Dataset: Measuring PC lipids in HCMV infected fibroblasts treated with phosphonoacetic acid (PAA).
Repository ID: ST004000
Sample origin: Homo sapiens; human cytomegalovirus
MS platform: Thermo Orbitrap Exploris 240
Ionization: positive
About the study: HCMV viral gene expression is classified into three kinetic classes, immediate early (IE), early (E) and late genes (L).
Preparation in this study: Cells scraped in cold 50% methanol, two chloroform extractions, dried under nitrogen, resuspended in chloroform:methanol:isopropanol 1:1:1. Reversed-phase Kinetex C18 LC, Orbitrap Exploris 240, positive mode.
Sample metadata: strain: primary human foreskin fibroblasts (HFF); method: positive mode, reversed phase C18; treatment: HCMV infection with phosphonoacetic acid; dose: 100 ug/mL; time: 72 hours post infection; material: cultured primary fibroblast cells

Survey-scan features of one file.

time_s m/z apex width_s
1322 676.8641 6.2e4 9
1323 489.3143 1.8e5 14
1323 511.8291 1.2e5 11
1323 718.8369 1.0e5 7
1323 582.8623 1.0e5 16
1323 760.8223 7.4e4 18
1323 1092.6752 6.7e4 7
1323 1042.8010 6.6e4 8
1324 555.3536 2.1e5 12
1324 599.8815 1.4e5 10
1324 692.8352 8.3e4 14
1324 731.8899 7.3e4 15
1325 533.3404 2.4e5 14
1325 621.8945 1.3e5 11
1325 378.9002 7.7e4 25
1327 599.3797 2.2e5 11
1327 577.3667 2.1e5 12
1327 643.4060 1.5e5 15
1327 514.8749 6.6e4 16
1328 665.4192 1.2e5 15
1329 621.3931 1.8e5 14
1329 687.4326 1.2e5 10
1329 323.9655 7.8e4 16
1329 663.9026 6.8e4 13
1329 527.9274 6.4e4 15
1330 431.2369 1.3e5 19
1330 310.9128 8.7e4 22
1330 255.9780 6.1e4 12
1332 790.5593 1.2e5 26
1332 709.4458 8.1e4 11
1336 230.2114 8.1e4 50
1344 760.5853 9.1e5 3
1344 732.5538 4.3e5 3
1344 786.6011 3.9e5 3
1344 788.6162 2.3e5 4
1344 703.5750 1.5e5 3
1344 784.5851 1.1e5 3
1344 751.5628 8.2e4 4
1344 706.5379 7.3e4 6
1345 758.5695 2.9e5 4
1345 746.5697 7.8e4 8
1345 782.5691 7.0e4 8
1346 300.8953 6.7e4 31
1350 306.8518 6.9e4 26
1361 760.5851 6.7e4 4
1373 732.5537 9.3e4 4
1373 758.5693 6.9e4 8
1379 760.5853 2.0e5 4
1379 732.5539 1.1e5 4
1379 786.6012 1.0e5 4
1379 758.5698 7.4e4 4
1396 513.8424 2.4e5 5
1396 485.8113 1.1e5 6
1396 467.8369 7.1e4 14
1396 471.7955 6.9e4 7
1396 453.7850 6.2e4 6
1429 760.5850 1.5e5 4
1429 732.5536 9.0e4 4
1438 760.5851 1.8e5 4
1438 732.5537 1.2e5 4
1438 786.6004 7.4e4 10
1438 758.5695 6.2e4 4
1454 485.8112 8.0e5 7
1454 471.7956 5.4e5 9
1454 350.9824 1.7e5 9
1454 379.0137 1.5e5 4
1467 513.8424 1.8e5 3
1467 485.8110 1.1e5 5
1469 703.5750 7.1e4 6
1473 288.9219 8.3e4 80
1480 760.5853 8.7e4 9
1488 513.8424 1.2e5 5
1491 760.5851 6.2e4 10
1492 467.8367 1.2e5 5
1492 471.7956 1.0e5 6
1497 513.8425 3.0e5 6
1497 485.8112 2.1e5 6
1497 471.7957 9.4e4 6
1497 453.7849 8.8e4 6
1498 350.9823 8.0e4 7
1498 467.8370 7.2e4 7
1500 379.0138 6.9e4 8
1530 513.8424 5.6e5 4
1530 485.8112 3.1e5 4
1530 471.7956 2.1e5 4
1530 467.8368 1.8e5 4
1530 453.7848 1.6e5 4
1530 470.8117 1.5e5 4
1530 439.8056 1.2e5 4
1530 350.9824 1.1e5 5
1530 511.8472 9.9e4 4
1530 481.8890 9.4e4 4
1530 379.0137 8.2e4 4
1530 453.8578 7.0e4 5
1530 408.7875 6.2e4 5
1565 513.8424 6.6e4 5
1586 760.5852 4.6e5 5
1586 732.5533 2.5e5 7
1586 786.6007 2.4e5 5
1586 758.5693 1.6e5 7
1586 788.6154 1.5e5 7
1586 703.5751 8.6e4 6
1588 274.2739 1.3e5 14
1590 295.1902 9.0e4 19
1590 317.1723 6.4e4 18
1592 565.3532 1.1e5 11
1592 543.3401 8.3e4 10
1592 587.3663 7.9e4 10
1593 277.1797 1.9e5 24
1593 309.2059 9.7e4 25
1593 291.1955 7.1e4 11
1594 221.1172 1.2e5 23
1594 276.1958 7.4e4 16
1595 499.3138 9.5e4 11
1595 521.3271 9.3e4 8
1595 663.4535 8.2e4 17
1596 980.5943 9.5e4 8
1596 680.4813 6.9e4 8
1596 239.2249 6.8e4 17
1596 1024.6211 6.6e4 11
1596 240.2322 6.4e4 24
1597 936.5676 1.4e5 7
1597 805.4927 9.3e4 9
1597 249.1849 9.1e4 15
1597 290.2689 8.6e4 13
1598 892.5419 1.8e5 10
1598 716.4365 1.3e5 15
1598 595.8730 1.1e5 10
1598 515.4238 8.7e4 10
1598 500.3709 7.2e4 16
1599 848.5154 1.5e5 10
1599 611.1848 1.0e5 43
1599 595.3712 9.0e4 17
1599 217.1071 8.9e4 123
1599 361.2222 8.1e4 13
1599 314.1468 7.4e4 15
1599 327.0781 7.3e4 17
1600 399.2507 1.3e5 18
1600 672.4105 9.2e4 13
1600 628.3840 8.8e4 13
1600 490.3888 7.5e4 10
1600 546.3993 6.4e4 13
1601 760.4633 1.4e5 12
1601 573.3584 1.3e5 10
1601 639.3977 1.1e5 11
1601 617.3849 8.5e4 9
1601 673.4134 8.2e4 6
1601 426.2178 8.2e4 7
1601 332.3310 7.6e4 6
1601 661.4111 7.3e4 9
1602 544.1376 1.5e5 11
1602 865.5288 9.6e4 14
1603 313.1434 3.3e5 19
1603 372.2169 2.1e5 16
1603 644.4942 1.3e5 15
1603 296.2219 8.0e4 17
1603 282.2791 7.1e4 20
1604 462.3060 2.3e5 19
1604 205.0859 2.2e5 14
1604 1040.6308 1.2e5 10
1604 551.3450 1.1e5 13
1604 386.2327 9.7e4 18
1604 733.4513 8.7e4 9
1604 634.4525 8.6e4 16
1604 1084.6573 8.0e4 13
1604 688.5204 7.6e4 16
1605 996.6041 1.6e5 11
1605 590.4264 8.5e4 12
1605 746.5632 7.2e4 14
1606 570.4573 3.6e5 16
1606 952.5781 1.9e5 14
1606 556.4416 1.7e5 16
1606 600.4678 1.6e5 12
1606 402.3577 1.2e5 15
1606 659.5130 7.7e4 13
1607 403.2326 4.0e5 17
1607 490.3373 2.7e5 20
1607 425.2144 2.4e5 14
1607 548.3860 2.3e5 13
1607 908.5517 1.7e5 11
1607 702.5362 1.2e5 12
1607 329.1594 1.2e5 22
1607 687.2010 9.7e4 32
1607 828.2787 8.7e4 7
1607 313.2737 7.8e4 14
1607 201.2043 6.1e4 6
1608 504.3529 3.4e5 13
1608 614.4836 2.5e5 18
1608 864.5259 1.8e5 14
1608 534.3704 1.8e5 11
1608 536.1650 9.0e4 22
1609 576.4174 9.4e5 12
1609 562.4017 7.3e5 10
1609 526.4311 4.6e5 13
1609 512.4153 2.6e5 13
1609 475.2969 2.6e5 13
1609 663.5222 2.2e5 12
1609 658.5097 1.9e5 13
1609 476.3215 1.7e5 11
1609 649.5065 1.6e5 6
